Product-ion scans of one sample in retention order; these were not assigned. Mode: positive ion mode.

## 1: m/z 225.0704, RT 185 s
TRACE [up to 10%]: 153.047; 170.053; 181.084; 197.070; 208.067
MINOR [10 to 30%]: 180.065; 225.070
MAJOR [30 to 70%]: 207.058
DOMINANT [over 70%]: 179.060

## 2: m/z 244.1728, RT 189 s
TRACE [up to 10%]: 131.078; 158.061; 160.085; 184.076; 242.158
MINOR [10 to 30%]: 112.088; 172.077; 198.105
DOMINANT [over 70%]: 159.067; 244.173

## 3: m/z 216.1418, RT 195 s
TRACE [up to 10%]: 120.051; 130.067; 131.063; 158.063; 160.068; 161.074; 172.078; 174.121
MAJOR [30 to 70%]: 159.069
DOMINANT [over 70%]: 216.139

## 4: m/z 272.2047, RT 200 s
TRACE [up to 10%]: 270.275
MINOR [10 to 30%]: 130.063; 145.048; 186.092
MAJOR [30 to 70%]: 159.067; 172.076; 184.075; 185.083; 270.188
DOMINANT [over 70%]: 272.202

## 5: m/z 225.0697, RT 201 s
TRACE [up to 10%]: 153.046; 159.077; 197.071; 208.061
MINOR [10 to 30%]: 152.049; 180.064; 225.067
MAJOR [30 to 70%]: 207.059
DOMINANT [over 70%]: 179.061

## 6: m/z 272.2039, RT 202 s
TRACE [up to 10%]: 175.061
MINOR [10 to 30%]: 160.078; 172.081; 179.056; 184.074; 185.083; 186.090
MAJOR [30 to 70%]: 159.068; 270.185
DOMINANT [over 70%]: 272.202

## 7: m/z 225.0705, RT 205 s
TRACE [up to 10%]: 152.050; 153.046; 197.073; 208.059
MINOR [10 to 30%]: 180.064; 207.057; 225.068
DOMINANT [over 70%]: 179.062

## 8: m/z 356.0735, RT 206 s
MINOR [10 to 30%]: 219.027; 237.034; 253.047; 299.031; 317.036
MAJOR [30 to 70%]: 179.062; 207.058; 225.063; 255.045
DOMINANT [over 70%]: 273.059

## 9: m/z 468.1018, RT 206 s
TRACE [up to 10%]: 179.059; 207.053; 225.069; 254.054; 274.059
MINOR [10 to 30%]: 237.037; 244.173; 253.050; 273.054
DOMINANT [over 70%]: 247.050

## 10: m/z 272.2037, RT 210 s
TRACE [up to 10%]: 130.072; 186.090; 195.111
MINOR [10 to 30%]: 159.071; 172.076; 173.085; 184.075; 185.082
MAJOR [30 to 70%]: 270.186
DOMINANT [over 70%]: 272.204

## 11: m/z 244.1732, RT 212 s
TRACE [up to 10%]: 130.064; 134.020; 173.078; 185.082; 242.156
MINOR [10 to 30%]: 160.074; 172.077; 184.078
MAJOR [30 to 70%]: 159.069
DOMINANT [over 70%]: 244.170

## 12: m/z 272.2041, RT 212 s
TRACE [up to 10%]: 95.086; 147.066; 160.067; 186.092
MINOR [10 to 30%]: 172.075; 184.078; 185.083; 270.184
MAJOR [30 to 70%]: 159.068
DOMINANT [over 70%]: 272.201

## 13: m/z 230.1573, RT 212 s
TRACE [up to 10%]: 130.067; 161.018; 170.961; 175.061; 185.085
MINOR [10 to 30%]: 172.079; 184.073; 228.134
MAJOR [30 to 70%]: 159.070
DOMINANT [over 70%]: 230.156

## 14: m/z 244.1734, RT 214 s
TRACE [up to 10%]: 140.048; 175.095; 242.153
MINOR [10 to 30%]: 158.061; 160.073; 172.077; 173.080; 184.078
MAJOR [30 to 70%]: 159.068
DOMINANT [over 70%]: 244.171

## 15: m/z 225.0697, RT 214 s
TRACE [up to 10%]: 164.114; 170.054; 182.088; 184.080; 185.102; 199.930
MINOR [10 to 30%]: 207.056; 225.069
MAJOR [30 to 70%]: 180.065
DOMINANT [over 70%]: 179.064

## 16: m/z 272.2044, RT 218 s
TRACE [up to 10%]: 160.076; 173.085; 186.086; 199.095
MINOR [10 to 30%]: 172.075; 185.084
MAJOR [30 to 70%]: 159.069; 184.077; 270.190
DOMINANT [over 70%]: 272.201

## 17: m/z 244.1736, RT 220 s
TRACE [up to 10%]: 130.071; 173.085; 184.077; 185.085; 186.087; 242.153
MINOR [10 to 30%]: 160.073; 172.076
DOMINANT [over 70%]: 159.069; 244.172

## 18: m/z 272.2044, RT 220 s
TRACE [up to 10%]: 160.067; 175.066; 186.087
MINOR [10 to 30%]: 168.080; 172.077; 184.075; 185.083
MAJOR [30 to 70%]: 159.069; 270.185
DOMINANT [over 70%]: 272.201

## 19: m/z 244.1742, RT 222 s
TRACE [up to 10%]: 130.067; 158.061; 160.073; 173.081; 184.078; 185.083; 242.154
MINOR [10 to 30%]: 172.077
MAJOR [30 to 70%]: 159.070
DOMINANT [over 70%]: 244.172

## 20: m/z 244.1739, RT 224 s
TRACE [up to 10%]: 158.059; 160.074; 168.080; 173.080; 184.079; 242.156
MINOR [10 to 30%]: 172.077
MAJOR [30 to 70%]: 159.070
DOMINANT [over 70%]: 244.173

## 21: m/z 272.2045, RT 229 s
TRACE [up to 10%]: 160.080; 168.080; 173.079; 186.091
MINOR [10 to 30%]: 172.078; 184.074; 185.081
MAJOR [30 to 70%]: 159.068; 270.187
DOMINANT [over 70%]: 272.202

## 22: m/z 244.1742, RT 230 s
TRACE [up to 10%]: 130.068; 160.072; 173.083; 184.078; 185.085; 242.152
MINOR [10 to 30%]: 172.076
MAJOR [30 to 70%]: 159.068
DOMINANT [over 70%]: 244.171

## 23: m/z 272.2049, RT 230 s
TRACE [up to 10%]: 160.070; 173.082; 186.089; 198.092
MINOR [10 to 30%]: 159.070; 172.077; 184.075; 185.084
MAJOR [30 to 70%]: 270.186
DOMINANT [over 70%]: 272.201

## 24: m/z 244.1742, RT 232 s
TRACE [up to 10%]: 130.066; 160.072; 168.083; 186.089
MINOR [10 to 30%]: 172.077; 185.083; 242.155
MAJOR [30 to 70%]: 159.070; 184.077
DOMINANT [over 70%]: 244.172

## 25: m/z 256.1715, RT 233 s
MAJOR [30 to 70%]: 83.086; 146.063; 184.079; 185.080; 209.079; 210.087; 224.107; 254.149
DOMINANT [over 70%]: 159.074; 186.050

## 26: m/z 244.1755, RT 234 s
TRACE [up to 10%]: 158.061; 160.074; 173.082
MINOR [10 to 30%]: 172.077
MAJOR [30 to 70%]: 159.070
DOMINANT [over 70%]: 244.173

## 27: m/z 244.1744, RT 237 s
TRACE [up to 10%]: 160.070; 173.082; 185.085; 186.089
MINOR [10 to 30%]: 172.076
MAJOR [30 to 70%]: 159.069
DOMINANT [over 70%]: 244.171

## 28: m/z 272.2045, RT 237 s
TRACE [up to 10%]: 160.071; 168.078; 169.084; 186.091
MINOR [10 to 30%]: 172.077; 184.077; 185.086
MAJOR [30 to 70%]: 159.070; 270.185
DOMINANT [over 70%]: 272.201

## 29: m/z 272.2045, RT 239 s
TRACE [up to 10%]: 160.074; 168.080; 173.082; 185.083; 186.086
MINOR [10 to 30%]: 172.076; 184.075
MAJOR [30 to 70%]: 159.070; 270.186
DOMINANT [over 70%]: 272.201

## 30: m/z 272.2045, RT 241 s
TRACE [up to 10%]: 160.073; 168.083; 173.086
MINOR [10 to 30%]: 172.078; 184.077; 185.085; 186.092
MAJOR [30 to 70%]: 159.069; 270.185
DOMINANT [over 70%]: 272.201

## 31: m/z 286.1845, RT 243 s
MAJOR [30 to 70%]: 103.060; 159.071; 172.079; 175.060; 176.075; 185.085; 186.086; 226.125; 284.204
DOMINANT [over 70%]: 184.078

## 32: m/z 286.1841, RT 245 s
MINOR [10 to 30%]: 187.067
MAJOR [30 to 70%]: 159.067; 162.055; 172.072; 175.062; 186.088; 199.095; 200.080
DOMINANT [over 70%]: 184.075; 286.185

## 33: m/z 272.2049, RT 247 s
TRACE [up to 10%]: 160.075; 168.084; 173.082
MINOR [10 to 30%]: 172.076; 185.083; 186.092
MAJOR [30 to 70%]: 159.069; 184.077; 270.188
DOMINANT [over 70%]: 272.202

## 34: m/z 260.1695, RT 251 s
TRACE [up to 10%]: 146.062; 147.069; 159.069; 176.068; 188.072; 189.076; 258.185
MAJOR [30 to 70%]: 175.065
DOMINANT [over 70%]: 260.167

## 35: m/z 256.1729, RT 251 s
MINOR [10 to 30%]: 160.072; 168.078; 173.082
MAJOR [30 to 70%]: 172.076; 175.064; 185.084; 186.059
DOMINANT [over 70%]: 159.069; 184.076; 256.171

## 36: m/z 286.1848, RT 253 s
MINOR [10 to 30%]: 172.078; 175.063; 185.086; 200.071; 226.126; 284.202
MAJOR [30 to 70%]: 159.067; 184.075; 198.091
DOMINANT [over 70%]: 286.181

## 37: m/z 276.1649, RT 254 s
MINOR [10 to 30%]: 130.065; 159.064; 176.066; 188.079; 189.086; 202.091
MAJOR [30 to 70%]: 172.078; 175.064
DOMINANT [over 70%]: 273.205; 274.188

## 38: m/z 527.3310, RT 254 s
MINOR [10 to 30%]: 211.123; 251.045; 258.190; 260.165; 271.965; 272.198; 273.207; 357.187; 384.035
DOMINANT [over 70%]: 270.189

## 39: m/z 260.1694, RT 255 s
TRACE [up to 10%]: 146.062; 159.070; 176.067; 186.057; 188.071; 189.075; 258.181
MINOR [10 to 30%]: 147.068
MAJOR [30 to 70%]: 175.065
DOMINANT [over 70%]: 260.166

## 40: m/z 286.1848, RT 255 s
MINOR [10 to 30%]: 162.056; 183.070; 184.078; 185.083
MAJOR [30 to 70%]: 159.073; 175.064; 186.066; 198.092; 284.202
DOMINANT [over 70%]: 286.181

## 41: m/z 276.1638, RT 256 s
MINOR [10 to 30%]: 147.066; 159.070; 160.075; 161.077; 173.077; 176.067; 188.072
MAJOR [30 to 70%]: 175.064; 273.206
DOMINANT [over 70%]: 274.187

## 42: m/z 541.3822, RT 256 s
TRACE [up to 10%]: 185.087; 472.743
MINOR [10 to 30%]: 271.193; 273.210
MAJOR [30 to 70%]: 272.203
DOMINANT [over 70%]: 270.187

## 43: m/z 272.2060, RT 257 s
TRACE [up to 10%]: 160.074; 168.084; 173.081; 186.091
MINOR [10 to 30%]: 172.077; 185.084
MAJOR [30 to 70%]: 159.070; 184.077; 270.188
DOMINANT [over 70%]: 272.204

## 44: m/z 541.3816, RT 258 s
TRACE [up to 10%]: 273.208; 401.213
MINOR [10 to 30%]: 271.192
MAJOR [30 to 70%]: 272.203
DOMINANT [over 70%]: 270.187

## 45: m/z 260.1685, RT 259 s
TRACE [up to 10%]: 104.052; 146.060; 176.063; 187.059; 188.070
MINOR [10 to 30%]: 147.068; 186.055; 258.154
MAJOR [30 to 70%]: 175.063
DOMINANT [over 70%]: 260.167

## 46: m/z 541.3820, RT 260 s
TRACE [up to 10%]: 273.208
MAJOR [30 to 70%]: 271.189
DOMINANT [over 70%]: 270.187; 272.202

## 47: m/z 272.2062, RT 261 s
TRACE [up to 10%]: 160.074; 168.082; 173.082; 186.091
MINOR [10 to 30%]: 172.078; 184.077; 185.084; 270.188
MAJOR [30 to 70%]: 159.070
DOMINANT [over 70%]: 272.204

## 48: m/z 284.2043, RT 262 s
MINOR [10 to 30%]: 158.061; 160.074; 172.075; 183.073; 212.109; 254.152
MAJOR [30 to 70%]: 159.069; 184.076; 198.088
DOMINANT [over 70%]: 284.203

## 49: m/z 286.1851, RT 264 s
MINOR [10 to 30%]: 172.074; 175.063; 183.069; 185.083; 212.107
MAJOR [30 to 70%]: 159.069; 162.054; 184.077; 198.091
DOMINANT [over 70%]: 286.183

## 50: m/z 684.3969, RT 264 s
TRACE [up to 10%]: 273.205
MINOR [10 to 30%]: 271.189
MAJOR [30 to 70%]: 272.202
DOMINANT [over 70%]: 270.186

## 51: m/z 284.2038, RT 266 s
MINOR [10 to 30%]: 174.053; 176.079; 184.074; 185.087; 186.055; 228.142
MAJOR [30 to 70%]: 159.069; 172.076; 198.089
DOMINANT [over 70%]: 284.203

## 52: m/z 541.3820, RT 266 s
TRACE [up to 10%]: 184.071; 185.081
MINOR [10 to 30%]: 271.190; 273.203
DOMINANT [over 70%]: 270.185; 272.201

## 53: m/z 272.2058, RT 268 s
TRACE [up to 10%]: 160.072; 168.081; 173.082; 186.090
MINOR [10 to 30%]: 172.077; 185.083
MAJOR [30 to 70%]: 159.070; 184.078; 270.188
DOMINANT [over 70%]: 272.203

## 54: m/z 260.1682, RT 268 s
TRACE [up to 10%]: 147.069; 158.055; 188.074; 189.075; 258.152
MINOR [10 to 30%]: 146.062; 176.072; 186.056
MAJOR [30 to 70%]: 175.064
DOMINANT [over 70%]: 260.165

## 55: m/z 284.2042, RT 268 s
TRACE [up to 10%]: 158.061; 198.092; 200.105
MINOR [10 to 30%]: 160.069; 175.063; 184.075; 186.064
MAJOR [30 to 70%]: 159.069; 172.075
DOMINANT [over 70%]: 284.203

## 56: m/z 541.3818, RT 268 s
TRACE [up to 10%]: 273.206
MINOR [10 to 30%]: 271.190
MAJOR [30 to 70%]: 272.201
DOMINANT [over 70%]: 270.187

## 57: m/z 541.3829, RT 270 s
MINOR [10 to 30%]: 271.190; 273.207
MAJOR [30 to 70%]: 270.186
DOMINANT [over 70%]: 272.203

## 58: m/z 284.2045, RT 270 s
MINOR [10 to 30%]: 173.081; 174.059; 185.084; 188.075
MAJOR [30 to 70%]: 147.066; 160.074; 172.078; 175.067; 184.074
DOMINANT [over 70%]: 159.070

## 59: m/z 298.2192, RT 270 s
TRACE [up to 10%]: 158.066; 198.093; 210.091; 296.201
MINOR [10 to 30%]: 160.074; 172.076; 173.083; 186.090
MAJOR [30 to 70%]: 159.069
DOMINANT [over 70%]: 298.218

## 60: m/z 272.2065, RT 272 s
TRACE [up to 10%]: 160.073; 168.082; 173.083; 185.083; 186.089
MINOR [10 to 30%]: 172.077; 184.077; 270.186
MAJOR [30 to 70%]: 159.070
DOMINANT [over 70%]: 272.204

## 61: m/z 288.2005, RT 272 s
TRACE [up to 10%]: 158.060; 160.072; 172.076; 173.086; 175.065; 270.183
MINOR [10 to 30%]: 162.057; 186.090
MAJOR [30 to 70%]: 159.069
DOMINANT [over 70%]: 288.198

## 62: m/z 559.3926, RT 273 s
TRACE [up to 10%]: 81.070; 173.068; 184.080
MINOR [10 to 30%]: 271.194; 273.210; 289.200; 311.056
MAJOR [30 to 70%]: 270.184
DOMINANT [over 70%]: 272.202; 288.197

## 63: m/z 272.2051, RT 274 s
TRACE [up to 10%]: 160.073; 168.083; 173.083; 186.088
MINOR [10 to 30%]: 172.077; 184.076; 185.085; 270.187
MAJOR [30 to 70%]: 159.069
DOMINANT [over 70%]: 272.203

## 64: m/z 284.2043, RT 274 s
TRACE [up to 10%]: 160.074
MINOR [10 to 30%]: 147.068; 159.071; 172.078; 175.067; 185.085; 198.098
MAJOR [30 to 70%]: 184.076; 186.058
DOMINANT [over 70%]: 284.203

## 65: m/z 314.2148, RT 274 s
MINOR [10 to 30%]: 146.058; 158.067; 172.082; 175.063; 184.076; 188.068; 202.088; 224.890
MAJOR [30 to 70%]: 159.072
DOMINANT [over 70%]: 314.217

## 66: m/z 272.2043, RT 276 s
TRACE [up to 10%]: 160.069; 168.080; 186.084; 198.098
MINOR [10 to 30%]: 172.076; 184.077; 185.083; 270.187
MAJOR [30 to 70%]: 159.069
DOMINANT [over 70%]: 272.203

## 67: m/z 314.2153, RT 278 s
MINOR [10 to 30%]: 162.058; 172.079; 173.076; 175.059; 184.072; 186.084; 296.199
MAJOR [30 to 70%]: 159.069; 188.066
DOMINANT [over 70%]: 314.212

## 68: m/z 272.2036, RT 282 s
TRACE [up to 10%]: 173.078; 175.063; 188.073
MINOR [10 to 30%]: 159.069; 172.076; 184.076; 185.081; 186.082; 270.187
DOMINANT [over 70%]: 272.202

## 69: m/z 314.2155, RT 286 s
MINOR [10 to 30%]: 146.063; 159.071; 160.075; 175.065; 184.073; 185.090; 188.074; 312.228
MAJOR [30 to 70%]: 172.076
DOMINANT [over 70%]: 314.213

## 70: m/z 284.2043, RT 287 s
MINOR [10 to 30%]: 172.077; 188.078; 198.094; 200.070
MAJOR [30 to 70%]: 159.068; 175.064; 184.076; 185.084; 186.057
DOMINANT [over 70%]: 284.203

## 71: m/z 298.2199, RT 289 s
TRACE [up to 10%]: 160.075; 199.104; 210.093; 224.108
MINOR [10 to 30%]: 184.077; 185.087; 296.204
MAJOR [30 to 70%]: 159.069; 172.075
DOMINANT [over 70%]: 298.219

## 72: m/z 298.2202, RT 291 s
TRACE [up to 10%]: 158.058; 168.080; 185.080; 186.096; 198.093; 296.203
MINOR [10 to 30%]: 172.077; 184.077
MAJOR [30 to 70%]: 159.068
DOMINANT [over 70%]: 298.220

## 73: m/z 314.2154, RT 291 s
TRACE [up to 10%]: 146.065; 173.082; 174.059; 200.111
MINOR [10 to 30%]: 162.057; 176.068; 188.071
MAJOR [30 to 70%]: 159.067; 314.219
DOMINANT [over 70%]: 312.233

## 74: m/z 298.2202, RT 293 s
TRACE [up to 10%]: 168.082; 186.088; 198.090; 211.098; 296.197
MINOR [10 to 30%]: 159.067; 172.076; 184.077; 185.086
DOMINANT [over 70%]: 298.218

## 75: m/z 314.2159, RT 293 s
MINOR [10 to 30%]: 146.063; 159.068; 160.072; 172.075; 175.064; 186.090; 188.072; 189.077
DOMINANT [over 70%]: 312.235; 314.217

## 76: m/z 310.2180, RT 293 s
MINOR [10 to 30%]: 124.991; 173.088; 183.078; 197.075
MAJOR [30 to 70%]: 172.076; 175.063; 184.077; 186.092
DOMINANT [over 70%]: 159.071; 310.218

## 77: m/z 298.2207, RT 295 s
TRACE [up to 10%]: 168.083; 173.084; 186.091; 198.090; 296.201
MINOR [10 to 30%]: 159.069; 172.076; 184.076; 185.084
DOMINANT [over 70%]: 298.220

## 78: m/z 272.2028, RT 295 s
MINOR [10 to 30%]: 158.055; 159.084; 172.076; 174.101; 175.067; 184.077; 185.086; 186.057; 270.187
DOMINANT [over 70%]: 272.201

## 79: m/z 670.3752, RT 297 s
MINOR [10 to 30%]: 169.050; 171.134; 317.126; 329.125; 382.267; 410.179; 503.247
MAJOR [30 to 70%]: 527.319
DOMINANT [over 70%]: 315.109; 381.262

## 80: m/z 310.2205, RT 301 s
MINOR [10 to 30%]: 183.071; 185.089; 186.096; 196.077; 198.087; 245.112
MAJOR [30 to 70%]: 159.070; 172.075; 184.075
DOMINANT [over 70%]: 310.218

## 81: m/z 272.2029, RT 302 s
TRACE [up to 10%]: 174.084; 184.074; 236.096; 253.161
MINOR [10 to 30%]: 172.073; 173.083; 186.086
MAJOR [30 to 70%]: 159.072; 270.195
DOMINANT [over 70%]: 272.202

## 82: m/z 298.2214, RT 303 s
TRACE [up to 10%]: 168.083; 173.083; 186.090; 198.094; 199.100
MINOR [10 to 30%]: 159.069; 172.076; 185.084
MAJOR [30 to 70%]: 184.077
DOMINANT [over 70%]: 298.219

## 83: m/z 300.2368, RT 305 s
TRACE [up to 10%]: 160.073; 173.082; 185.083; 186.090; 198.088
MINOR [10 to 30%]: 159.069; 172.077; 184.077
MAJOR [30 to 70%]: 298.218
DOMINANT [over 70%]: 300.234

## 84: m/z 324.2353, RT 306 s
MINOR [10 to 30%]: 173.092; 186.093; 199.099; 210.092; 225.107
MAJOR [30 to 70%]: 159.067; 184.077; 185.085; 198.093
DOMINANT [over 70%]: 172.078

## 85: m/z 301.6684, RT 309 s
MINOR [10 to 30%]: 155.994; 160.073; 172.068; 184.067; 186.078; 214.094; 217.074; 245.109
MAJOR [30 to 70%]: 299.233
DOMINANT [over 70%]: 159.069

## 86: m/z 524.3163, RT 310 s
TRACE [up to 10%]: 144.075; 196.092; 305.110; 433.242
MINOR [10 to 30%]: 331.145; 382.256
MAJOR [30 to 70%]: 211.131; 263.113
DOMINANT [over 70%]: 357.189; 381.267

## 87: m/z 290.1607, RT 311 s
TRACE [up to 10%]: 130.072; 146.063; 147.071; 160.073; 176.062; 188.076; 209.082; 245.111
MINOR [10 to 30%]: 175.068
DOMINANT [over 70%]: 288.197

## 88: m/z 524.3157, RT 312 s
MINOR [10 to 30%]: 135.114; 185.015; 191.020; 245.033; 313.129; 329.130; 409.188
MAJOR [30 to 70%]: 211.132
DOMINANT [over 70%]: 357.187; 381.263

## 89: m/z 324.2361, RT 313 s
TRACE [up to 10%]: 160.077; 173.082; 183.070; 199.100
MINOR [10 to 30%]: 159.070; 184.076; 185.084; 198.093
MAJOR [30 to 70%]: 172.076
DOMINANT [over 70%]: 324.233

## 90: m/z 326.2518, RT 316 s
TRACE [up to 10%]: 159.071; 160.073; 185.081; 198.094; 323.007
MINOR [10 to 30%]: 172.076; 173.085; 184.077
MAJOR [30 to 70%]: 324.230
DOMINANT [over 70%]: 326.250

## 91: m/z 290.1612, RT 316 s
TRACE [up to 10%]: 110.079; 137.055; 146.048; 153.063; 159.048; 176.066
MINOR [10 to 30%]: 175.064; 188.077; 245.112
DOMINANT [over 70%]: 288.197

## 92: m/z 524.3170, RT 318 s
MINOR [10 to 30%]: 153.127; 158.994; 171.139; 177.008; 263.121; 415.238
MAJOR [30 to 70%]: 305.129; 381.258
DOMINANT [over 70%]: 211.133; 357.189

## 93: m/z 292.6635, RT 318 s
TRACE [up to 10%]: 176.066; 210.088
MINOR [10 to 30%]: 185.082; 203.069; 209.086; 221.103; 227.094; 263.121; 281.124
DOMINANT [over 70%]: 245.111

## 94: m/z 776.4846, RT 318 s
MINOR [10 to 30%]: 153.129; 269.106; 287.119; 391.163; 397.226; 562.298
MAJOR [30 to 70%]: 85.027; 543.279; 544.291
DOMINANT [over 70%]: 561.296

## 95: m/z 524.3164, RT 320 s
MINOR [10 to 30%]: 171.145; 187.055; 221.034; 263.041; 313.126; 358.198; 373.221
MAJOR [30 to 70%]: 211.129; 357.187
DOMINANT [over 70%]: 381.264

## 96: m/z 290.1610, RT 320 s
TRACE [up to 10%]: 147.070; 176.068; 187.059; 203.062; 227.097; 245.109
MINOR [10 to 30%]: 188.070; 209.090
MAJOR [30 to 70%]: 175.065
DOMINANT [over 70%]: 288.198

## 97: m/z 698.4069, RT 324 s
MINOR [10 to 30%]: 85.026; 129.057; 153.128; 239.094; 263.044; 335.148; 503.240
MAJOR [30 to 70%]: 555.352
DOMINANT [over 70%]: 315.104; 409.291

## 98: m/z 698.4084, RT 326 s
MINOR [10 to 30%]: 221.112; 226.058; 263.048; 391.155; 503.259
MAJOR [30 to 70%]: 185.012; 245.025; 315.109; 555.350
DOMINANT [over 70%]: 409.298

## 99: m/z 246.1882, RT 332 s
TRACE [up to 10%]: 187.905; 192.114; 216.145; 217.149; 232.170; 244.177
MINOR [10 to 30%]: 159.075
MAJOR [30 to 70%]: 230.156; 231.161
DOMINANT [over 70%]: 246.189

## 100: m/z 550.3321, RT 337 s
MINOR [10 to 30%]: 161.131; 169.050; 203.098; 263.125; 305.124; 313.126; 391.160
MAJOR [30 to 70%]: 357.183
DOMINANT [over 70%]: 211.130; 407.278

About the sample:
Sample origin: Pseudomonas aeruginosa
Instrument: microTOF LC
Sample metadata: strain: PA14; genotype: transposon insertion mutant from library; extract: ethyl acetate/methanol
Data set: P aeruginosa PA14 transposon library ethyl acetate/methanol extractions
